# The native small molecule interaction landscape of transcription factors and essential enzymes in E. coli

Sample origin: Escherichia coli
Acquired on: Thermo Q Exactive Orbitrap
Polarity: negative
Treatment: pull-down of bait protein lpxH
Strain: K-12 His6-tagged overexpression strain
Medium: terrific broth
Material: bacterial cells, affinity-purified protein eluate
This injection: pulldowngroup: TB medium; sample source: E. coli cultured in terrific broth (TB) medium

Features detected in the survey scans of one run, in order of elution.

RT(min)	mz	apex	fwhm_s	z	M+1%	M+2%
4.30	167.107	1.4e4	12	-	-	-
4.32	226.006	2.3e4	97	-	-	-
4.32	180.102	1.6e4	19	-	-	-
4.32	195.029	1.5e4	9	-	-	-
4.34	193.050	1.7e4	37	-	-	-
4.34	255.160	1.3e4	20	-	-	-
4.37	187.133	3.6e4	186	-	-	-
4.37	227.004	1.7e4	46	-	-	-
4.37	293.175	1.3e4	18	-	-	-
4.41	301.165	2.5e4	133	-	-	-
4.41	407.228	1.7e4	17	-	-	-
4.41	341.288	1.5e4	51	-	-	-
4.41	211.170	1.2e4	6	-	-	-
4.43	293.124	1.2e4	14	-	-	-
4.45	154.123	2.7e4	8	-	-	-
4.45	239.059	1.6e4	10	-	-	-
4.45	209.118	1.4e4	34	-	-	-
4.45	285.170	1.2e4	12	-	-	-
4.47	198.113	1.0e5	10	-	-	-
4.47	121.031	4.4e4	104	-	-	-
4.49	235.072	3.8e4	6	-	-	-
4.49	210.983	2.0e4	18	-	-	-
4.49	194.988	1.9e4	60	-	-	-
4.49	231.175	1.7e4	14	-	-	-
4.49	219.050	1.6e4	12	-	-	-
4.49	281.139	1.6e4	37	-	-	-
4.49	233.190	1.4e4	28	-	-	-
4.49	196.024	1.2e4	15	-	-	-
4.51	165.091	1.8e4	31	-	-	-
4.51	154.964	1.4e4	28	-	-	-
4.51	456.803	1.4e4	12	-	-	-
4.54	317.160	7.7e4	37	-	-	-
4.54	146.986	6.3e4	20	-	-	-
4.54	127.002	1.7e4	66	-	-	-
4.56	162.981	1.5e4	9	-	-	-
4.56	130.991	1.5e4	31	-	-	-
4.56	270.215	1.4e4	17	-	-	-
4.58	267.123	4.8e4	82	-	-	-
4.58	214.942	1.8e4	42	-	-	-
4.58	225.185	1.7e4	27	-	-	-
4.58	188.100	1.5e4	13	-	-	-
4.62	226.071	6.9e4	10	-	-	-
4.62	279.087	3.5e4	5	-	-	-
4.62	271.155	2.1e4	38	-	-	-
4.62	157.013	1.4e4	6	-	-	-
4.64	228.160	1.2e5	6	1	18	-
4.66	207.138	7.3e4	14	-	-	-
4.66	257.175	2.1e4	9	-	-	-
4.66	226.108	1.9e4	40	-	-	-
4.66	149.079	1.3e4	11	-	-	-
4.69	214.832	4.8e4	98	3	31	-
4.69	212.834	4.2e4	105	-	-	-
4.69	451.255	2.7e4	23	-	-	-
4.69	134.972	1.5e4	13	-	-	-
4.71	173.117	4.2e4	264	-	-	-
4.71	283.191	1.8e4	23	-	-	-
4.71	237.134	1.6e4	33	-	-	-
4.71	231.175	1.3e4	10	-	-	-
4.71	242.212	1.2e4	11	-	-	-
4.73	207.102	1.6e4	43	-	-	-
4.73	350.838	1.2e4	10	-	-	-
4.75	133.065	1.4e4	23	-	-	-
4.75	293.175	1.4e4	14	-	-	-
4.77	109.039	1.4e4	33	-	-	-
4.79	173.956	1.2e5	246	-	-	-
4.79	125.899	1.0e5	33	-	-	-
4.79	182.008	5.2e4	10	-	-	-
4.79	359.171	2.6e4	50	-	-	-
4.79	186.981	2.4e4	10	-	-	-
4.79	325.165	2.1e4	48	-	-	-
4.81	196.061	2.9e4	24	-	-	-
4.81	285.207	2.6e4	11	-	-	-
4.81	290.893	1.4e4	8	-	-	-
4.81	227.986	1.3e4	19	-	-	-
4.86	155.946	6.2e4	224	-	-	-
4.88	283.155	2.0e4	112	-	-	-
4.88	174.961	1.5e4	22	-	-	-
4.92	117.044	1.5e4	10	-	-	-
4.92	233.190	1.5e4	13	-	-	-
4.92	187.115	1.5e4	14	-	-	-
4.92	193.050	1.5e4	18	-	-	-
4.92	118.941	1.5e4	28	-	-	-
4.92	251.128	1.2e4	8	-	-	-
4.94	162.981	1.3e4	8	-	-	-
4.96	201.149	2.1e4	56	-	-	-
4.96	174.949	1.9e4	142	-	-	-
4.96	215.009	1.6e4	14	-	-	-
4.96	167.107	1.5e4	34	-	-	-
4.98	216.830	2.0e4	86	-	-	-
4.98	250.144	1.3e4	10	-	-	-
5.00	194.939	4.6e4	203	-	-	-
5.00	133.068	3.3e4	22	-	-	-
5.00	391.197	2.7e4	120	-	-	-
5.00	509.296	1.8e4	6	-	-	-
5.00	214.942	1.6e4	13	-	-	-
5.03	109.028	1.7e4	46	-	-	-
5.03	149.096	1.5e4	20	-	-	-
5.05	269.175	1.5e4	6	-	-	-
5.07	297.170	1.8e4	15	-	-	-
5.07	154.964	1.7e4	32	-	-	-
5.07	231.175	1.5e4	8	-	-	-
5.09	155.030	3.9e4	13	-	-	-
5.09	271.191	2.7e4	9	-	-	-
5.11	169.069	1.7e4	56	-	-	-
5.13	171.847	1.7e4	102	-	-	-
5.15	171.977	3.1e4	195	-	-	-
5.15	302.985	2.1e4	110	-	-	-
5.15	152.985	1.8e4	96	-	-	-
5.17	125.899	9.2e4	13	-	-	-
5.17	174.954	8.7e4	195	-	-	-
5.17	342.101	3.1e4	5	-	-	-
5.17	315.181	2.2e4	68	-	-	-
5.17	165.091	2.1e4	43	-	-	-
5.17	371.171	2.0e4	27	-	-	-
5.17	127.002	2.0e4	38	-	-	-
5.17	174.961	1.7e4	19	-	-	-
5.17	212.092	1.7e4	162	-	-	-
5.17	227.004	1.5e4	29	-	-	-
5.17	311.150	1.5e4	32	-	-	-
5.17	211.060	1.4e4	13	-	-	-
5.20	313.931	3.6e4	52	-	-	-
5.20	207.050	2.4e4	162	-	-	-
5.20	261.098	2.0e4	57	-	-	-
5.20	317.124	1.9e4	29	-	-	-
5.20	305.124	1.8e4	42	-	-	-
5.20	299.113	1.6e4	46	-	-	-
5.22	195.050	2.2e4	82	-	-	-
5.22	219.050	2.1e4	56	-	-	-
5.22	343.139	1.9e4	20	-	-	-
5.22	249.098	1.8e4	55	-	-	-
5.22	196.024	1.7e4	24	-	-	-
5.22	389.181	1.6e4	20	-	-	-
5.22	180.998	1.6e4	22	-	-	-
5.22	285.170	1.4e4	30	-	-	-
5.22	231.050	1.2e4	8	-	-	-
5.24	118.997	3.4e4	95	-	-	-
5.24	153.018	2.6e4	222	-	-	-
5.24	166.992	2.3e4	8	-	-	-
5.24	341.160	2.2e4	62	-	-	-
5.24	210.931	2.0e4	15	-	-	-
5.24	225.185	1.7e4	33	-	-	-
5.24	205.034	1.6e4	13	-	-	-
5.26	176.935	4.4e4	17	-	-	-
5.26	196.894	3.1e4	13	-	-	-
5.26	368.870	3.0e4	22	-	-	-
5.26	351.860	2.7e4	27	-	-	-
5.26	158.992	2.5e4	62	-	-	-
5.26	200.173	2.4e4	75	-	-	-
5.26	285.098	2.0e4	56	-	-	-
5.26	343.176	1.9e4	34	-	-	-
5.26	359.171	1.9e4	14	-	-	-
5.26	250.144	1.6e4	29	-	-	-
5.26	137.096	1.5e4	29	-	-	-
5.26	242.103	1.4e4	10	-	-	-
5.28	294.831	6.1e4	10	-	-	-
5.28	180.841	3.6e4	29	-	-	-
5.28	359.207	1.9e4	10	-	-	-
5.28	189.127	1.6e4	28	-	-	-
5.28	281.139	1.5e4	19	-	-	-
5.28	237.113	1.4e4	14	-	-	-
5.30	181.049	2.1e4	101	-	-	-
5.30	195.138	1.9e4	249	-	-	-
5.30	207.102	1.6e4	34	-	-	-
5.30	125.034	1.4e4	13	-	-	-
5.32	256.846	5.4e4	23	-	-	-
5.32	240.087	4.9e4	18	-	-	-
5.32	214.859	4.8e4	22	-	-	-
5.32	178.843	3.8e4	24	-	-	-
5.32	144.073	2.0e4	276	-	-	-
5.34	217.853	9.6e4	23	-	-	-
5.37	145.031	2.4e4	205	-	-	-
5.37	278.828	2.2e4	16	-	-	-
5.37	143.914	1.9e4	42	-	-	-
5.37	221.118	1.6e4	13	-	-	-
5.37	188.100	1.4e4	16	-	-	-
5.39	325.293	2.6e4	283	-	-	-
5.39	218.851	2.5e4	23	-	-	-
5.39	338.795	2.1e4	20	-	-	-
5.39	337.796	1.9e4	14	-	-	-
5.39	150.956	1.8e4	38	-	-	-
5.39	167.107	1.5e4	13	-	-	-
5.39	269.175	1.5e4	19	-	-	-
5.39	334.797	1.5e4	14	-	-	-
5.41	176.894	2.8e4	108	-	-	-
5.41	340.794	2.6e4	28	-	-	-
5.41	314.033	1.7e4	15	-	-	-
5.41	223.097	1.6e4	11	-	-	-
5.41	194.988	1.5e4	9	-	-	-
5.43	156.920	5.8e4	65	-	-	-
5.43	116.961	3.4e4	30	-	-	-
5.43	166.983	3.2e4	167	-	-	-
5.43	144.102	2.1e4	11	-	-	-
5.43	255.160	2.0e4	81	-	-	-
5.43	187.115	1.7e4	15	-	-	-
5.43	281.160	1.5e4	15	-	-	-
5.45	131.016	2.6e4	322	-	-	-
5.45	138.909	2.3e4	48	-	-	-
5.45	127.014	2.0e4	39	-	-	-
5.45	168.056	1.3e4	10	-	-	-
5.47	178.902	8.2e4	52	-	-	-
5.47	285.207	2.6e4	6	-	-	-
5.47	162.018	2.3e4	93	-	-	-
5.47	134.067	2.0e4	11	-	-	-
5.47	154.964	1.9e4	9	-	-	-
5.47	262.852	1.6e4	20	-	-	-
5.49	300.810	1.8e4	27	-	-	-
5.49	359.171	1.7e4	11	-	-	-
5.49	387.202	1.7e4	27	-	-	-
5.51	311.186	1.3e5	6	-	-	-
5.51	215.164	6.8e4	9	-	-	-
5.51	135.047	1.9e4	30	-	-	-
5.51	330.308	1.6e4	22	-	-	-
5.51	209.118	1.5e4	8	-	-	-
5.53	179.074	1.1e5	8	-	-	-
5.56	137.096	1.5e4	30	-	-	-
5.56	341.288	1.5e4	28	-	-	-
5.58	117.045	1.6e4	11	-	-	-
5.58	191.070	1.5e4	16	-	-	-
5.60	181.013	1.5e4	11	-	-	-
5.62	277.144	7.1e4	9	-	-	-
5.62	150.008	2.4e4	83	-	-	-
5.64	116.961	2.6e4	28	-	-	-
5.64	226.006	1.9e4	30	-	-	-
5.64	196.024	1.7e4	14	-	-	-
5.64	165.058	1.7e4	18	-	-	-
5.66	125.899	8.1e4	30	-	-	-
5.66	241.870	2.1e4	36	-	-	-
5.66	293.124	1.7e4	22	-	-	-
5.66	144.054	1.6e4	29	-	-	-
5.66	235.871	1.5e4	11	-	-	-
5.66	207.102	1.5e4	6	-	-	-
5.66	233.190	1.4e4	11	-	-	-
5.68	327.254	1.7e4	11	-	-	-
5.68	405.286	1.6e4	14	-	-	-
5.70	299.186	2.9e4	57	-	-	-
5.70	226.108	1.8e4	22	-	-	-
5.70	150.956	1.8e4	19	-	-	-
5.70	257.066	1.5e4	15	-	-	-
5.70	343.139	1.4e4	17	-	-	-
5.72	484.231	3.8e4	30	-	-	-
5.72	210.040	2.0e4	74	-	-	-
5.72	251.128	1.7e4	20	-	-	-
5.72	144.974	1.5e4	20	-	-	-
5.75	180.988	7.5e4	17	-	-	-
5.75	390.831	2.0e4	25	-	-	-
5.75	350.838	1.8e4	18	-	-	-
5.77	125.899	7.4e4	11	-	-	-
5.77	146.992	3.7e4	117	-	-	-
5.77	161.063	2.8e4	47	-	-	-
5.77	166.956	2.2e4	27	-	-	-
5.77	163.079	1.9e4	38	-	-	-
5.77	341.160	1.7e4	23	-	-	-
5.77	263.113	1.6e4	18	-	-	-
5.77	287.150	1.6e4	29	-	-	-
5.77	174.961	1.4e4	18	-	-	-
5.79	228.931	1.2e5	33	-	-	-
5.79	244.874	5.4e4	46	-	-	-
5.79	221.117	1.9e4	27	-	-	-
5.79	305.124	1.8e4	14	-	-	-
5.79	145.068	1.8e4	27	-	-	-
5.79	256.926	1.6e4	11	-	-	-
5.79	317.124	1.6e4	15	-	-	-
5.81	122.966	5.6e4	38	-	-	-
5.81	109.028	1.7e4	23	-	-	-
5.83	334.896	5.2e4	27	-	-	-
5.83	160.083	4.3e4	15	-	-	-
5.83	174.048	1.7e4	18	-	-	-
5.85	188.938	5.3e4	34	-	-	-
5.85	284.867	4.2e4	44	-	-	-
5.85	149.023	3.0e4	331	-	-	-
5.85	237.134	1.8e4	48	-	-	-
5.85	440.860	1.6e4	14	-	-	-
5.87	294.903	2.8e4	25	-	-	-
5.87	330.999	2.8e4	315	-	-	-
5.87	133.065	1.6e4	20	-	-	-
5.89	400.867	3.3e4	24	-	-	-
5.89	190.954	2.1e4	29	-	-	-
5.89	139.050	1.8e4	282	-	-	-
5.89	134.046	1.7e4	15	-	-	-
5.89	174.949	1.7e4	29	-	-	-
5.92	184.967	3.3e4	41	-	-	-
5.92	140.977	2.0e4	24	-	-	-
5.92	271.155	1.7e4	11	-	-	-
5.92	341.288	1.6e4	13	-	-	-
5.94	163.087	3.3e4	299	-	-	-
5.94	147.080	2.3e4	17	-	-	-
5.96	237.113	3.4e4	13	-	-	-
5.96	293.175	1.9e4	70	-	-	-
5.96	223.097	1.9e4	38	-	-	-
5.96	194.988	1.5e4	11	-	-	-
5.98	271.191	4.5e4	13	-	-	-
5.98	257.239	2.1e4	35	-	-	-
6.00	125.899	6.8e4	6	-	-	-
6.00	433.244	1.9e4	20	-	-	-
6.00	233.190	1.6e4	18	-	-	-
6.00	233.066	1.5e4	20	-	-	-
6.00	180.998	1.4e4	9	-	-	-
6.02	153.966	2.4e4	209	-	-	-
6.02	302.985	2.3e4	43	-	-	-
6.04	112.998	3.6e4	327	-	-	-
6.04	271.227	1.5e4	10	-	-	-
6.04	405.285	1.4e4	9	-	-	-
6.06	163.039	4.0e4	382	-	-	-
6.06	209.118	1.5e4	6	-	-	-
6.08	175.087	2.6e4	9	-	-	-
6.08	189.127	1.9e4	43	-	-	-
6.08	127.014	1.7e4	13	-	-	-
6.08	229.127	1.5e4	13	-	-	-
6.11	331.283	2.0e4	33	-	-	-
6.11	221.081	1.8e4	8	-	-	-
6.13	208.934	5.2e4	49	-	-	-
6.13	156.943	4.4e4	210	-	-	-
6.13	163.024	4.4e4	175	-	-	-
6.13	298.942	2.6e4	17	-	-	-
6.13	165.003	2.2e4	137	-	-	-
6.13	179.034	2.2e4	263	-	-	-
6.15	230.985	1.2e5	9	-	-	-
6.15	166.993	6.2e4	9	-	-	-
6.15	270.207	5.9e4	5	-	-	-
6.15	154.964	1.7e4	27	-	-	-
6.17	176.935	2.9e4	18	-	-	-
6.19	191.019	8.2e4	36	-	-	-
6.19	327.181	6.5e4	9	-	-	-
6.19	175.024	3.7e4	147	-	-	-
6.19	149.063	2.5e4	222	-	-	-
6.19	193.035	2.4e4	144	-	-	-
6.19	162.048	2.1e4	226	-	-	-
6.19	137.096	1.7e4	10	-	-	-
6.21	297.170	3.2e4	34	-	-	-
6.21	242.103	2.1e4	32	-	-	-
6.21	403.197	2.0e4	14	-	-	-
6.21	293.124	1.8e4	13	-	-	-
6.23	193.090	1.2e5	5	-	-	-
6.23	235.953	1.0e5	34	-	-	-
6.23	196.894	4.8e4	16	-	-	-
6.23	290.893	4.8e4	21	-	-	-
6.23	135.047	1.7e4	10	-	-	-
6.25	135.029	6.5e4	207	-	-	-
6.25	157.013	2.5e4	19	-	-	-
6.25	292.836	2.4e4	17	-	-	-
6.25	150.055	2.3e4	296	-	-	-
6.25	195.029	2.0e4	6	-	-	-
6.25	275.150	2.0e4	182	-	-	-
6.25	307.139	1.8e4	11	-	-	-
6.27	256.846	6.4e4	65	-	-	-
6.27	400.762	5.7e4	62	-	-	-
6.27	397.762	4.1e4	62	-	-	-
6.27	209.081	2.6e4	225	-	-	-
6.27	196.884	2.2e4	9	-	-	-
6.29	130.086	5.3e4	294	-	-	-
6.29	158.089	2.1e4	298	-	-	-
6.34	236.979	1.0e5	9	-	-	-
6.34	270.888	4.9e4	55	-	-	-
6.34	372.808	4.3e4	24	-	-	-
6.34	300.018	3.4e4	61	-	-	-
6.34	264.820	2.7e4	40	-	-	-
6.34	307.154	2.4e4	8	-	-	-
6.34	127.002	2.1e4	35	-	-	-
6.36	350.860	1.2e5	44	1	29	-
6.36	274.880	8.3e4	45	-	-	-
6.36	125.899	8.3e4	26	-	-	-
6.36	241.976	7.6e4	66	-	-	-
6.36	214.859	7.0e4	66	-	-	-
6.36	255.196	6.6e4	50	-	-	-
6.36	294.982	6.6e4	12	-	-	-
6.36	270.903	6.0e4	54	-	-	-
6.36	398.761	4.8e4	62	-	-	-
6.36	218.852	4.1e4	65	-	-	-
6.36	399.762	3.9e4	45	-	-	-
6.36	394.764	3.3e4	40	-	-	-
6.36	186.040	3.2e4	147	-	-	-
6.36	342.798	3.0e4	29	-	-	-
6.36	396.762	3.0e4	35	-	-	-
6.36	197.902	2.9e4	45	-	-	-
6.36	249.149	2.6e4	326	-	-	-
6.36	316.847	2.5e4	20	-	-	-
6.36	240.087	2.1e4	20	-	-	-
6.36	165.058	2.1e4	24	-	-	-
6.36	210.040	2.0e4	9	-	-	-
6.36	415.233	1.9e4	10	-	-	-
6.38	369.300	4.8e4	6	-	-	-
6.38	339.796	3.4e4	50	-	-	-
6.38	336.795	3.0e4	30	-	-	-
6.38	402.764	2.6e4	21	-	-	-
6.40	290.176	9.4e4	7	-	-	-
6.40	338.795	5.5e4	56	-	-	-
6.40	285.207	3.5e4	37	-	-	-
6.40	318.848	2.8e4	34	-	-	-
6.40	314.033	2.2e4	10	-	-	-
6.40	255.160	2.2e4	17	-	-	-
6.42	171.019	2.6e4	333	-	-	-
6.42	387.202	2.4e4	24	-	-	-
6.42	162.981	2.4e4	39	-	-	-
6.42	285.170	1.8e4	5	-	-	-
6.44	195.138	2.6e4	53	-	-	-
6.44	169.016	2.4e4	206	-	-	-
6.46	218.104	7.2e4	10	-	-	-
6.46	286.002	4.0e4	74	-	-	-
6.46	242.867	2.4e4	27	-	-	-
6.46	168.102	2.1e4	184	-	-	-
